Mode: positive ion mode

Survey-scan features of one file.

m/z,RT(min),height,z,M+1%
121.102,7.64,3.7e1,-,-
348.275,7.64,2.9e1,-,-
452.227,7.64,2.9e1,-,-
198.153,7.64,2.8e1,-,-
866.391,7.64,2.8e1,-,-
481.238,7.64,2.6e1,-,-
309.114,7.64,2.3e1,-,-
135.120,7.65,6.4e1,-,-
137.135,7.65,5.8e1,-,-
268.085,7.65,4.4e1,-,-
123.082,7.65,2.1e1,-,-
272.091,7.65,1.7e1,-,-
111.084,7.65,1.3e1,-,-
162.139,7.66,6.7e1,-,-
603.319,7.66,4.2e1,-,-
310.106,7.66,2.6e1,-,-
467.277,7.66,1.3e1,-,-
387.172,7.67,4.6e1,-,-
266.065,7.67,3.2e1,-,-
109.104,7.68,1.6e1,-,-
135.117,7.72,2.9e1,-,-
749.303,7.72,2.1e1,-,-
536.153,7.72,1.5e1,-,-
484.254,7.73,3.1e1,-,-
272.097,7.73,1.5e1,-,-
115.967,7.74,2.1e1,-,-
201.006,7.75,1.7e1,-,-
538.163,7.75,1.7e1,-,-
279.092,7.77,6.7e1,-,-
596.306,7.78,2.3e1,-,-
100.507,7.79,1.7e1,-,-
128.951,7.81,3.9e1,-,-
185.987,7.81,1.4e1,-,-
130.970,7.81,4.7e1,-,-
110.021,7.82,2.6e1,-,-
158.008,7.83,1.9e1,-,-
275.203,7.85,1.6e1,-,-
603.344,7.86,1.9e1,-,-
293.212,7.86,1.3e1,-,-
602.356,7.86,4.4e1,-,-
576.199,7.86,1.5e1,-,-
680.274,7.87,3.1e1,-,-
684.279,7.87,2.5e1,-,-
115.964,7.87,1.8e1,-,-
505.286,7.88,4.1e1,-,-
607.318,7.89,4.6e1,-,-
128.952,7.91,3.9e1,-,-
186.963,7.91,3.7e1,-,-
547.303,7.91,3.1e1,-,-
485.289,7.91,2.7e1,-,-
636.229,7.92,2.8e1,-,-
182.984,7.92,2.0e1,-,-
485.298,7.92,2.3e1,-,-
565.309,7.93,2.5e1,-,-
111.986,7.96,2.1e1,-,-
682.280,7.97,1.5e1,-,-
602.360,7.97,2.9e1,-,-
513.307,7.97,1.7e1,-,-
114.973,7.97,1.3e1,-,-
257.232,7.99,4.6e1,-,-
201.010,7.99,2.1e1,-,-
640.251,7.99,1.9e1,-,-
155.003,8.00,3.3e1,-,-
551.312,8.00,1.8e1,-,-
139.990,8.00,1.4e1,-,-
641.243,8.00,1.3e1,-,-
531.293,8.01,3.9e1,-,-
110.020,8.02,2.3e1,-,-
513.285,8.02,1.8e1,-,-
102.093,8.02,1.7e1,-,-
241.884,8.02,1.3e1,-,-
185.984,8.03,1.9e1,-,-
565.298,8.03,1.5e1,-,-
241.892,8.03,1.6e1,-,-
112.960,8.05,1.6e1,-,-
639.248,8.06,2.8e1,-,-
143.958,8.06,1.2e1,-,-
100.510,8.07,2.3e1,-,-
112.016,8.08,4.0e1,-,-
182.985,8.08,2.6e1,-,-
114.969,8.08,1.6e1,-,-
139.997,8.08,1.4e1,-,-
102.091,8.09,1.7e1,-,-
169.977,8.10,1.6e1,-,-
111.520,8.10,1.5e1,-,-
149.029,8.11,1.6e1,-,-
100.510,8.17,2.0e1,-,-
128.954,8.18,5.1e1,-,-
115.967,8.20,1.7e1,-,-
228.201,8.23,5.4e1,-,-
186.961,8.23,4.6e1,-,-
159.970,8.23,1.6e1,-,-
171.997,8.24,1.6e1,-,-
145.934,8.24,1.4e1,-,-
111.985,8.24,1.9e1,-,-
155.000,8.25,3.2e1,-,-
110.019,8.25,2.5e1,-,-
115.964,8.25,1.9e1,-,-
185.984,8.25,1.3e1,-,-
102.094,8.26,2.0e1,-,-
241.889,8.27,1.7e1,-,-
201.009,8.28,2.6e1,-,-
130.011,8.29,1.4e1,-,-
111.522,8.29,1.3e1,-,-
130.966,8.30,4.4e1,-,-
143.965,8.30,1.7e1,-,-
115.969,8.33,2.3e1,-,-
295.228,8.33,1.6e1,-,-
155.003,8.35,3.0e1,-,-
102.088,8.35,1.3e1,-,-
142.966,8.37,1.5e1,-,-
211.171,8.37,1.2e1,-,-
182.987,8.38,2.4e1,-,-
111.978,8.45,1.2e1,-,-
241.892,8.46,1.4e1,-,-
265.108,8.46,1.4e1,-,-
201.010,8.49,2.5e1,-,-
100.510,8.50,2.9e1,-,-
102.091,8.51,1.5e1,-,-
155.004,8.52,2.8e1,-,-
186.963,8.54,3.8e1,-,-
182.990,8.55,2.7e1,-,-
185.988,8.55,1.4e1,-,-
139.983,8.56,1.8e1,-,-
102.094,8.57,2.5e1,-,-
169.981,8.57,1.6e1,-,-
112.520,8.57,1.3e1,-,-
111.981,8.60,2.0e1,-,-
112.961,8.60,1.7e1,-,-
111.523,8.61,1.4e1,-,-
158.007,8.63,2.2e1,-,-
102.091,8.63,1.4e1,-,-
201.018,8.64,1.7e1,-,-
130.970,8.65,5.0e1,-,-
158.002,8.66,2.1e1,-,-
110.021,8.67,3.3e1,-,-
185.985,8.68,1.5e1,-,-
186.958,8.68,3.5e1,-,-
158.008,8.68,2.0e1,-,-
137.987,8.69,1.3e1,-,-
159.974,8.71,1.3e1,-,-
114.972,8.74,1.6e1,-,-
201.008,8.74,2.0e1,-,-
128.955,8.75,4.8e1,-,-
241.892,8.79,1.8e1,-,-
102.095,8.80,1.5e1,-,-
201.012,8.82,2.2e1,-,-
276.206,8.82,1.4e1,-,-
130.967,8.83,5.0e1,-,-
111.520,8.86,1.7e1,-,-
185.989,8.87,1.7e1,-,-
186.959,8.88,3.8e1,-,-
275.209,8.89,3.3e1,-,-
143.962,8.89,1.9e1,-,-
110.019,8.90,3.2e1,-,-
154.997,8.90,2.6e1,-,-
111.524,8.92,1.4e1,-,-
111.983,8.93,1.8e1,-,-
115.969,8.95,2.5e1,-,-
100.510,8.96,2.7e1,-,-
169.979,8.96,1.7e1,-,-
155.001,8.97,3.1e1,-,-
141.001,8.97,1.2e1,-,-
139.991,8.98,2.0e1,-,-
182.988,8.99,2.6e1,-,-
115.966,8.99,2.0e1,-,-
186.964,9.01,4.0e1,-,-
281.107,9.02,4.3e1,-,-
425.138,9.02,3.0e1,-,-
795.342,9.03,4.9e1,-,-
419.240,9.03,4.7e1,-,-
487.119,9.03,3.0e1,-,-
482.115,9.03,1.3e1,-,-
486.104,9.04,6.7e1,1,44
369.175,9.04,4.3e1,-,-
323.048,9.04,1.5e1,-,-
129.055,9.05,1.3e1,-,-
155.002,9.07,2.9e1,-,-
281.112,9.07,3.2e1,-,-
158.010,9.07,1.8e1,-,-
433.250,9.09,6.4e1,-,-
102.092,9.09,1.5e1,-,-
130.971,9.12,4.9e1,-,-
201.011,9.12,1.9e1,-,-
185.988,9.12,1.6e1,-,-
128.957,9.12,3.6e1,-,-
419.240,9.14,4.5e1,-,-
410.175,9.14,2.0e1,-,-
182.989,9.15,2.0e1,-,-
111.988,9.15,1.5e1,-,-
790.380,9.17,2.8e1,-,-
111.521,9.18,1.8e1,-,-
112.018,9.18,5.6e1,-,-
369.178,9.18,2.2e1,-,-
425.142,9.18,1.9e1,-,-
115.971,9.19,1.8e1,-,-
154.997,9.20,3.1e1,-,-
110.021,9.20,2.8e1,-,-
369.172,9.20,1.9e1,-,-
102.092,9.21,1.7e1,-,-
100.510,9.23,2.7e1,-,-
475.257,9.23,1.8e1,-,-
267.131,9.26,4.2e1,-,-
419.231,9.26,3.7e1,1,24
369.177,9.26,1.8e1,-,-
366.051,9.27,1.4e1,-,-
182.991,9.28,2.1e1,-,-
111.986,9.29,1.7e1,-,-
128.955,9.29,4.3e1,-,-
155.001,9.31,2.5e1,-,-
110.020,9.33,2.6e1,-,-
112.017,9.34,4.5e1,-,-
201.017,9.34,1.8e1,-,-
114.973,9.34,1.5e1,-,-
111.521,9.34,1.5e1,-,-
139.991,9.34,2.5e1,-,-
241.889,9.34,1.8e1,-,-
115.972,9.37,2.1e1,-,-
100.508,9.39,2.2e1,-,-
185.990,9.39,1.2e1,-,-
432.251,9.40,1.4e1,-,-
201.013,9.41,2.3e1,-,-
111.525,9.43,1.8e1,-,-
155.002,9.44,3.0e1,-,-
111.522,9.46,1.8e1,-,-
112.019,9.48,5.0e1,-,-
102.095,9.48,1.3e1,-,-
186.963,9.49,4.3e1,-,-
110.019,9.49,2.6e1,-,-
128.957,9.50,3.9e1,-,-
184.988,9.50,1.9e1,-,-
143.964,9.52,2.4e1,-,-
139.997,9.53,1.9e1,-,-
185.985,9.55,1.2e1,-,-
201.010,9.57,1.7e1,-,-
140.995,9.57,1.4e1,-,-
182.989,9.58,2.3e1,-,-
184.993,9.58,1.8e1,-,-
130.970,9.59,4.3e1,-,-
110.022,9.60,2.8e1,-,-
158.009,9.60,1.9e1,-,-
139.987,9.61,3.0e1,-,-
186.960,9.65,3.5e1,-,-
158.004,9.66,1.8e1,-,-
184.984,9.66,1.7e1,-,-
115.967,9.67,2.2e1,-,-
143.967,9.69,1.7e1,-,-
100.511,9.71,2.9e1,-,-
201.011,9.74,1.9e1,-,-
169.982,9.76,1.4e1,-,-
241.887,9.77,1.8e1,-,-
186.964,9.78,3.9e1,-,-
100.508,9.78,3.0e1,-,-
115.970,9.78,1.6e1,-,-
145.937,9.78,1.5e1,-,-
183.086,9.79,4.5e1,-,-
185.992,9.79,1.7e1,-,-
183.082,9.81,5.1e1,-,-
143.963,9.82,1.9e1,-,-
258.890,9.83,1.3e1,-,-
100.013,9.85,1.3e1,-,-
111.985,9.87,2.2e1,-,-
201.013,9.87,2.1e1,-,-
112.958,9.87,1.7e1,-,-
102.091,9.90,1.9e1,-,-
128.956,9.93,4.1e1,-,-
111.523,9.93,2.1e1,-,-
182.992,9.94,2.0e1,-,-
186.962,9.95,3.8e1,-,-
523.268,9.95,2.0e1,-,-
115.968,9.96,2.7e1,-,-
139.992,9.97,2.5e1,-,-
113.016,9.97,1.6e1,-,-
415.220,9.99,4.2e1,-,-
110.020,10.01,3.1e1,-,-
111.520,10.01,2.2e1,-,-
130.968,10.04,3.6e1,-,-
346.301,10.08,5.5e1,-,-
191.188,10.08,2.6e1,-,-
460.266,10.09,1.4e1,-,-
191.182,10.10,1.9e1,-,-
111.986,10.11,1.6e1,-,-
143.962,10.11,2.4e1,-,-
186.960,10.13,3.1e1,-,-
201.015,10.13,1.9e1,-,-
130.971,10.15,3.2e1,-,-
155.005,10.15,2.6e1,-,-
337.241,10.16,5.2e1,-,-
1032.542,10.17,1.7e1,-,-
191.185,10.18,3.5e1,-,-
390.324,10.18,3.4e1,-,-
381.265,10.18,2.1e1,-,-
241.890,10.18,1.9e1,-,-
135.121,10.19,3.0e1,-,-
139.991,10.19,2.3e1,-,-
360.316,10.20,6.5e1,-,-
337.246,10.20,3.9e1,-,-
332.285,10.20,1.5e1,-,-
515.330,10.22,5.4e1,-,-
704.844,10.22,3.4e1,-,-
355.284,10.22,2.0e1,-,-
347.305,10.22,1.6e1,-,-
499.325,10.22,1.4e1,-,-
677.380,10.23,6.0e1,-,-
571.254,10.23,3.3e1,-,-
733.298,10.23,2.8e1,-,-
696.404,10.23,2.2e1,-,-
169.981,10.23,1.3e1,-,-
705.346,10.24,5.6e1,-,-
128.956,10.24,3.5e1,-,-
701.346,10.24,3.2e1,-,-
571.242,10.24,2.5e1,-,-
661.385,10.24,2.0e1,-,-
243.214,10.24,2.0e1,-,-
102.094,10.24,1.4e1,-,-
734.289,10.24,1.3e1,-,-
498.322,10.25,5.3e1,-,-
366.654,10.25,2.4e1,-,-
347.297,10.25,1.3e1,-,-
696.412,10.26,2.6e1,-,-
182.986,10.26,2.4e1,-,-
779.311,10.26,1.4e1,-,-
297.247,10.27,1.9e1,-,-
615.307,10.28,1.8e1,-,-
337.245,10.29,3.3e1,-,-
404.349,10.30,4.1e1,-,-
128.955,10.30,3.4e1,-,-
102.090,10.30,1.4e1,-,-
731.307,10.31,5.9e1,-,-
381.267,10.31,2.8e1,-,-
376.317,10.31,2.3e1,-,-
113.966,10.32,5.7e1,-,-
360.318,10.32,3.9e1,-,-
111.522,10.32,2.3e1,-,-
404.343,10.33,4.0e1,-,-
143.963,10.33,1.8e1,-,-
346.305,10.33,4.6e1,-,-
705.826,10.34,1.3e1,-,-
115.969,10.35,2.1e1,-,-
1033.555,10.35,1.4e1,-,-
498.326,10.37,3.4e1,-,-
186.962,10.38,3.2e1,-,-
412.212,10.38,1.7e1,-,-
571.233,10.38,1.6e1,-,-
617.253,10.38,3.5e1,-,-
452.250,10.38,3.3e1,-,-
130.970,10.38,3.1e1,-,-
139.986,10.38,2.6e1,-,-
569.252,10.38,1.8e1,-,-
660.381,10.39,3.9e1,-,-
492.278,10.40,6.3e1,-,-
191.186,10.40,1.5e1,-,-
287.631,10.41,1.4e1,-,-
241.893,10.42,1.8e1,-,-
404.341,10.44,3.5e1,-,-
100.510,10.44,3.6e1,-,-
155.004,10.44,2.0e1,-,-
117.965,10.44,1.3e1,-,-
111.523,10.45,1.6e1,-,-
285.127,10.46,2.3e1,-,-
365.649,10.46,1.4e1,-,-
516.324,10.48,2.1e1,-,-
111.520,10.48,2.0e1,-,-
735.291,10.48,1.8e1,-,-
269.178,10.49,1.3e1,-,-
677.380,10.49,5.2e1,1,35
704.333,10.49,4.9e1,2,80
705.840,10.49,4.5e1,2,94
498.331,10.49,2.9e1,-,-
733.308,10.50,4.1e1,-,-
728.299,10.50,1.5e1,-,-
158.008,10.50,1.5e1,-,-
515.331,10.51,6.4e1,-,-
368.155,10.51,4.7e1,-,-
309.219,10.51,2.3e1,-,-
707.347,10.51,2.1e1,-,-
336.272,10.53,3.6e1,-,-
571.243,10.53,2.6e1,-,-
286.128,10.53,1.9e1,-,-
578.284,10.53,1.6e1,-,-
155.002,10.54,2.4e1,-,-
110.021,10.54,3.0e1,-,-
169.983,10.54,1.5e1,-,-
733.292,10.56,2.5e1,-,-
366.156,10.56,2.3e1,-,-
702.344,10.56,1.4e1,-,-
595.298,10.57,6.4e1,-,-
577.279,10.57,3.2e1,-,-
287.622,10.57,1.4e1,-,-
577.289,10.58,3.5e1,-,-
130.970,10.58,3.0e1,-,-
1152.659,10.58,1.8e1,-,-
275.206,10.60,3.8e1,-,-
617.264,10.60,2.7e1,-,-
540.308,10.60,1.7e1,-,-
186.962,10.61,3.6e1,-,-
115.969,10.61,2.3e1,-,-
113.967,10.62,5.5e1,-,-
412.215,10.62,2.3e1,-,-
286.622,10.62,1.9e1,-,-
